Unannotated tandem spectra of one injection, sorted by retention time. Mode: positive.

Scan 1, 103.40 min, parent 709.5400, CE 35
strong (>30%): 545.4434 546.4578 627.4471 628.4598
medium (5-30%): 505.3836 527.4065 645.4702 659.3895 663.4219 677.3260

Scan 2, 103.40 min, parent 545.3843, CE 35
strong (>30%): 277.2193 527.5288
medium (5-30%): 179.0908 241.2130 251.1651 295.2015 351.3325 471.4294 496.3113 526.7800

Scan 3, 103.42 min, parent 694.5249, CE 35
strong (>30%): 546.4766 547.4264 628.3846 629.6281 647.4813
medium (5-30%): 507.4612 545.4033 611.5537 646.4325 665.4182

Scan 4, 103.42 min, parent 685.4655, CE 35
strong (>30%): 317.2737 335.3552 373.3829 391.3174 571.4924 572.4694 585.5261
medium (5-30%): 333.4027 392.2964 586.4963

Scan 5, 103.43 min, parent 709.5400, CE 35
strong (>30%): 545.4332 546.4372 627.5024
medium (5-30%): 351.2842 505.3786 506.4315 609.5145 628.5768 645.4001 677.2662

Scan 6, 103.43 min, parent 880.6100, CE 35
strong (>30%): 293.3097 521.3347 713.6335 813.7610 831.5590
medium (5-30%): 505.4989 677.4527 795.6976 799.0002 830.5645

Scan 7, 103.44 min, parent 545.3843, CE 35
strong (>30%): 277.1307 527.4280
medium (5-30%): 179.1192 235.2680 295.0974 457.0629 471.5199 489.0761 496.4987 499.3961

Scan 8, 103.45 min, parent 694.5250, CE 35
strong (>30%): 546.4428 547.3940 628.3483 629.5494
medium (5-30%): 531.5196 545.4333 611.6657 627.2499 646.4561 647.4405

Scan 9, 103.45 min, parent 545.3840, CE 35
strong (>30%): 277.1842 527.5399
medium (5-30%): 179.0826 251.2879 295.2583 431.3723 471.5062 495.3938 526.8321
weak (<5%): 259.1413

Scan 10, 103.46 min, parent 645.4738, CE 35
strong (>30%): 545.4730 627.4937
medium (5-30%): 607.1697 609.4088 628.3198
weak (<5%): 527.9011 531.5281

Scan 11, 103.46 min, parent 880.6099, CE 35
strong (>30%): 521.5053 813.0721 813.8300 831.6524
medium (5-30%): 293.2310 505.3269 659.5716 713.5048 799.3965 830.7447

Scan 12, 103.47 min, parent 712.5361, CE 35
strong (>30%): 627.3384 645.4113 663.3204 681.4678 694.4129
medium (5-30%): 429.3808 529.5262 531.4228 587.5760 693.5943

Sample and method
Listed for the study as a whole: food metagenome, blank sample
MS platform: LTQ-FT (Thermo Fisher Scientific)
Sample: organism: food metagenome; food: Tofu
Data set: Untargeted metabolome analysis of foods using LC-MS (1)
